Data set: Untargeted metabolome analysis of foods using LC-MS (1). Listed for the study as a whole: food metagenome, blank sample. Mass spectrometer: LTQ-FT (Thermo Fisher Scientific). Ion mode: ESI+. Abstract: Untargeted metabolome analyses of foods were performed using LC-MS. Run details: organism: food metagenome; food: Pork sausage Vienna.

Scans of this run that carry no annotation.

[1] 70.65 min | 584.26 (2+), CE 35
TALL (> 30 %): 402.247, 403.261, 565.333
MEDIUM (5–30 %): 280.207, 304.164, 342.252, 366.294, 384.245, 404.344, 510.253, 511.463, 521.395, 539.396, 540.501, 555.418, 556.414, 566.441, 567.483, 568.327
SHORT (≤ 5 %): 305.121, 319.180, 343.232, 344.223, 356.265, 358.346, 367.341, 374.279, 375.286, 387.333, 416.404, 512.486, 522.517, 523.401, 524.362, 547.372, 569.322

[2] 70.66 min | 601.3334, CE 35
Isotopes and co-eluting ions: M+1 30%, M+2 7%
TALL (> 30 %): 582.504, 583.372
MEDIUM (5–30 %): 323.097, 359.328, 363.969, 387.411, 419.212, 443.181, 448.349, 464.466, 500.279, 522.505, 528.334, 556.305, 557.479, 564.532, 573.051, 585.145
SHORT (≤ 5 %): 341.263, 386.219, 460.235, 524.148, 525.306, 527.399, 555.207, 565.204, 574.384, 581.304, 584.215

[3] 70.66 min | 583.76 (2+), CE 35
TALL (> 30 %): 402.268, 403.294
MEDIUM (5–30 %): 280.181, 304.249, 374.206, 404.386, 510.396, 511.376, 521.292, 539.322, 540.371, 555.361, 556.363, 565.315, 566.422, 568.292
SHORT (≤ 5 %): 305.216, 342.238, 343.275, 356.305, 358.313, 366.174, 375.222, 384.300, 385.205, 387.304, 418.191, 522.326, 523.435, 524.485, 547.327, 548.422, 567.465, 569.466

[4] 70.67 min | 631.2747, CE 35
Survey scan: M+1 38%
TALL (> 30 %): 478.305, 581.291, 599.240, 613.325
MEDIUM (5–30 %): 462.401, 480.371
SHORT (≤ 5 %): 333.193, 612.443

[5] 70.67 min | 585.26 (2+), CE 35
TALL (> 30 %): 402.259, 403.282, 404.331, 566.384
MEDIUM (5–30 %): 280.277, 281.174, 304.239, 305.170, 343.302, 357.277, 359.409, 366.199, 375.280, 385.318, 405.304, 511.385, 512.337, 522.469, 524.441, 525.376, 540.507, 556.216, 557.471, 565.356, 567.409, 569.417
SHORT (≤ 5 %): 342.234, 344.252, 367.268, 510.451, 523.513, 538.441, 539.659, 541.396, 568.571, 570.409

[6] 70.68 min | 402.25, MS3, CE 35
TALL (> 30 %): 343.221, 358.345, 374.257, 384.190, 387.216
MEDIUM (5–30 %): 342.297, 344.309, 356.180, 357.192, 359.361, 360.299, 366.215, 372.315, 373.509, 375.279, 385.319, 386.199, 388.260
SHORT (≤ 5 %): 267.238, 268.748, 305.234, 306.060, 329.305, 330.267, 341.329, 346.253, 367.441, 370.469

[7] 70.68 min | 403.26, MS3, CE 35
TALL (> 30 %): 344.349, 358.257, 359.241, 374.213, 375.349, 386.271, 388.231
MEDIUM (5–30 %): 330.281, 343.409, 345.234, 357.335, 360.257, 361.283, 367.190, 373.051, 376.259, 385.117, 387.206, 389.237
SHORT (≤ 5 %): 256.100, 267.814, 327.207, 331.066, 333.398, 348.160, 349.292, 362.207, 384.173, 401.307

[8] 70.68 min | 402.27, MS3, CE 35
TALL (> 30 %): 343.212, 358.353, 374.243, 384.228, 387.286
MEDIUM (5–30 %): 267.200, 329.386, 342.225, 344.336, 356.240, 357.334, 359.309, 360.313, 366.285, 372.255, 373.510, 375.422, 385.285, 386.248, 388.344
SHORT (≤ 5 %): 237.180, 255.011, 313.266, 325.126, 330.235, 346.242, 367.343

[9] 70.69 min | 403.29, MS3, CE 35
TALL (> 30 %): 344.324, 358.402, 359.274, 375.283, 385.383, 386.381, 388.374
MEDIUM (5–30 %): 232.153, 329.004, 330.415, 331.320, 341.155, 343.553, 345.279, 357.358, 367.318, 373.238, 374.433, 387.365
SHORT (≤ 5 %): 210.293, 334.263, 342.462, 360.522, 362.074, 368.664, 375.886, 389.478

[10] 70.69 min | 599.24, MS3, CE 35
TALL (> 30 %): 476.391, 581.447, 582.522
MEDIUM (5–30 %): 343.055, 400.124, 432.344, 434.325, 450.265, 531.291, 555.524, 571.463, 583.535, 584.448
SHORT (≤ 5 %): 264.333, 270.163, 361.579, 388.398, 390.612, 499.364, 537.338, 539.475, 544.556, 563.351, 569.632

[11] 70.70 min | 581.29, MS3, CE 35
TALL (> 30 %): 386.290, 521.280, 563.258, 566.405
MEDIUM (5–30 %): 343.328, 398.316, 416.456, 430.177, 449.327, 507.785, 522.262, 536.423, 537.406, 553.362, 563.872, 564.506
SHORT (≤ 5 %): 283.204, 341.321, 356.285, 388.263, 396.281, 400.348, 414.496, 415.387, 417.183, 448.144, 457.317, 458.539, 478.628, 501.510, 508.440, 520.295, 546.048

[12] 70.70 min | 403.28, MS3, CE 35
TALL (> 30 %): 344.238, 359.330, 375.244, 385.241, 388.317
MEDIUM (5–30 %): 330.300, 331.320, 343.181, 345.321, 357.527, 358.277, 360.262, 367.190, 373.440, 374.252, 376.338, 386.320, 387.382, 389.299
SHORT (≤ 5 %): 267.248, 268.203, 270.224, 308.163, 340.441, 361.336, 362.361, 370.695

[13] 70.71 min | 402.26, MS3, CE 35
TALL (> 30 %): 343.284, 344.279, 374.345, 375.276, 385.243, 386.456, 387.307, 388.341
MEDIUM (5–30 %): 307.210, 328.244, 329.004, 330.159, 342.279, 356.249, 357.499, 358.239, 359.325, 360.296, 361.257, 366.216, 367.400, 372.337, 373.540, 384.335
SHORT (≤ 5 %): 237.144, 255.202, 267.581, 314.415, 324.635, 325.260, 326.247, 340.308, 346.285, 370.438, 376.013, 400.423

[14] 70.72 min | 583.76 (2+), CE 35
TALL (> 30 %): 402.281, 403.269
MEDIUM (5–30 %): 280.278, 304.237, 342.307, 366.225, 374.357, 384.389, 404.358, 510.366, 511.395, 521.334, 539.413, 540.474, 555.364, 556.371, 565.340, 566.374, 568.349, 569.375
SHORT (≤ 5 %): 305.212, 343.264, 344.223, 356.259, 357.219, 358.362, 387.293, 415.190, 418.263, 509.513, 512.376, 522.326, 523.284, 524.316, 547.367, 567.333

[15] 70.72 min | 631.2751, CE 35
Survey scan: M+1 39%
TALL (> 30 %): 478.373, 581.354, 599.253, 613.300
MEDIUM (5–30 %): 462.346, 480.320
SHORT (≤ 5 %): 333.264, 479.701, 538.442, 612.420

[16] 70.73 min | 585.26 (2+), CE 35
TALL (> 30 %): 402.256, 403.289
MEDIUM (5–30 %): 304.165, 305.125, 367.354, 385.207, 404.272, 405.237, 511.330, 512.347, 522.405, 540.422, 548.317, 556.351, 557.414, 565.804, 566.436, 567.384, 568.461, 569.335
SHORT (≤ 5 %): 280.153, 281.307, 343.227, 357.265, 358.317, 359.270, 366.327, 374.183, 375.258, 388.316, 510.319, 523.406, 525.303, 539.322, 541.506, 555.323

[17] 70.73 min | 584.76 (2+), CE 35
TALL (> 30 %): 402.220, 403.272, 566.377
MEDIUM (5–30 %): 280.128, 304.168, 305.202, 343.168, 366.350, 385.305, 404.349, 510.101, 511.331, 512.323, 522.394, 524.353, 539.416, 540.331, 548.318, 555.378, 556.442, 565.406, 567.374, 568.337, 569.405
SHORT (≤ 5 %): 342.251, 358.289, 359.348, 367.346, 374.223, 375.204, 384.144, 388.196, 405.410, 521.485, 523.490, 525.343

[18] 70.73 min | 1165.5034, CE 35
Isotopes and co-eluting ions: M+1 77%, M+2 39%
TALL (> 30 %): 583.314

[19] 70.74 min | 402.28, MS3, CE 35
TALL (> 30 %): 343.344, 374.263, 384.206, 387.272
MEDIUM (5–30 %): 342.263, 344.263, 356.316, 357.251, 358.334, 359.261, 366.214, 372.189, 373.138, 375.317, 385.212, 386.200, 388.250
SHORT (≤ 5 %): 267.268, 306.298, 315.296, 328.290, 330.099, 360.321

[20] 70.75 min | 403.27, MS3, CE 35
TALL (> 30 %): 344.352, 359.334, 375.201, 388.281
MEDIUM (5–30 %): 330.298, 331.204, 342.402, 343.352, 358.198, 361.334, 367.459, 376.461, 385.425, 386.147, 387.597, 389.248
SHORT (≤ 5 %): 224.923, 237.932, 270.284, 307.373, 316.342, 326.255, 345.437, 357.125, 360.434, 368.224, 370.514, 373.348, 384.798, 401.304

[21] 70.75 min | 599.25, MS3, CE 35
TALL (> 30 %): 476.298, 581.425, 582.423
MEDIUM (5–30 %): 343.201, 458.091, 531.505, 540.320, 555.511, 563.164, 571.364, 583.878, 584.554
SHORT (≤ 5 %): 253.837, 255.101, 267.048, 299.478, 344.940, 418.271, 431.245, 432.127, 434.379, 437.976, 467.525, 511.553, 524.315, 538.449, 554.539, 564.471

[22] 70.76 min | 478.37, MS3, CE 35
TALL (> 30 %): 450.378, 460.330
SHORT (≤ 5 %): 297.293

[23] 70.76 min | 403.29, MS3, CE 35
TALL (> 30 %): 344.291, 359.340, 375.270, 385.212, 388.328
MEDIUM (5–30 %): 329.661, 343.240, 345.330, 357.247, 358.427, 360.297, 361.323, 367.295, 373.270, 374.339, 376.371, 386.242, 387.430, 389.266
SHORT (≤ 5 %): 249.215, 306.208, 307.261, 326.387, 330.574, 331.234, 368.122

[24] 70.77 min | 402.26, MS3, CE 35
TALL (> 30 %): 343.316, 344.355, 358.389, 359.413, 374.279, 375.249, 384.241, 385.301, 387.261, 388.262
MEDIUM (5–30 %): 330.296, 342.523, 356.299, 357.334, 360.514, 361.332, 366.315, 367.241, 371.533, 372.189, 373.203, 376.166, 386.266
SHORT (≤ 5 %): 267.116, 268.160, 269.349, 306.029, 316.417, 319.317, 326.934, 328.457, 329.428, 340.317, 346.389, 347.220, 355.253

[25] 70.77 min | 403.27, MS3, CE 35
TALL (> 30 %): 344.218, 375.286, 385.205, 388.216
MEDIUM (5–30 %): 268.230, 330.312, 331.486, 343.347, 345.225, 357.283, 358.165, 359.290, 360.192, 361.368, 367.431, 373.399, 374.323, 376.369, 386.292, 389.397
SHORT (≤ 5 %): 255.324, 267.184, 305.222, 329.219, 342.501, 401.197

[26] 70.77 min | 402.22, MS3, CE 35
TALL (> 30 %): 343.268, 344.323, 358.282, 374.301, 375.391, 384.183, 385.256, 387.244, 388.266
MEDIUM (5–30 %): 329.112, 330.320, 342.128, 356.419, 357.406, 359.300, 360.259, 366.338, 367.364, 372.178, 373.266, 386.310
SHORT (≤ 5 %): 238.317, 249.085, 255.147, 267.301, 269.193, 302.291, 305.501, 306.363, 326.276, 328.365, 340.023, 361.321, 376.418

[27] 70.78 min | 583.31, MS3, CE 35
TALL (> 30 %): 402.282, 565.411
MEDIUM (5–30 %): 280.182, 304.312, 342.520, 366.313, 384.323, 387.422, 403.360, 415.690, 510.338, 511.734, 523.884, 539.573, 547.124, 555.500, 566.181, 568.276
SHORT (≤ 5 %): 251.339, 278.378, 306.035, 344.301, 345.205, 346.372, 351.305, 358.563, 374.292, 404.157, 481.480, 488.346, 524.646, 538.935, 542.574

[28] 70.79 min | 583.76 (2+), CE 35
TALL (> 30 %): 402.232
MEDIUM (5–30 %): 304.170, 374.169, 403.251, 404.324, 510.299, 511.476, 521.363, 539.364, 540.430, 555.401, 556.365, 565.314, 566.369, 568.307
SHORT (≤ 5 %): 280.242, 306.194, 342.411, 343.292, 356.302, 357.524, 358.320, 366.264, 384.245, 385.341, 387.343, 416.323, 512.446, 522.533, 523.466, 524.386, 537.491, 547.340, 567.360, 569.374

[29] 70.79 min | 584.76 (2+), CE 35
TALL (> 30 %): 402.260, 403.279, 566.396
MEDIUM (5–30 %): 280.154, 304.197, 305.097, 366.268, 367.372, 404.314, 510.318, 511.316, 512.417, 522.423, 524.419, 539.437, 540.460, 548.441, 555.381, 556.392, 565.423, 567.322, 568.276, 569.332
SHORT (≤ 5 %): 342.157, 343.294, 357.351, 358.293, 374.314, 375.242, 384.232, 385.362, 405.410, 521.310, 523.428, 525.397, 557.497

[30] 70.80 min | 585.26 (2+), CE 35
TALL (> 30 %): 402.360, 403.281, 404.297, 566.398
MEDIUM (5–30 %): 281.276, 304.259, 305.199, 343.192, 359.238, 367.296, 405.353, 511.357, 512.318, 522.430, 523.405, 524.394, 540.372, 541.484, 548.389, 555.348, 556.370, 557.483, 565.582, 567.382, 568.351, 569.337, 570.292
SHORT (≤ 5 %): 280.199, 357.335, 358.273, 374.199, 375.204, 385.272, 387.414, 388.326, 525.366
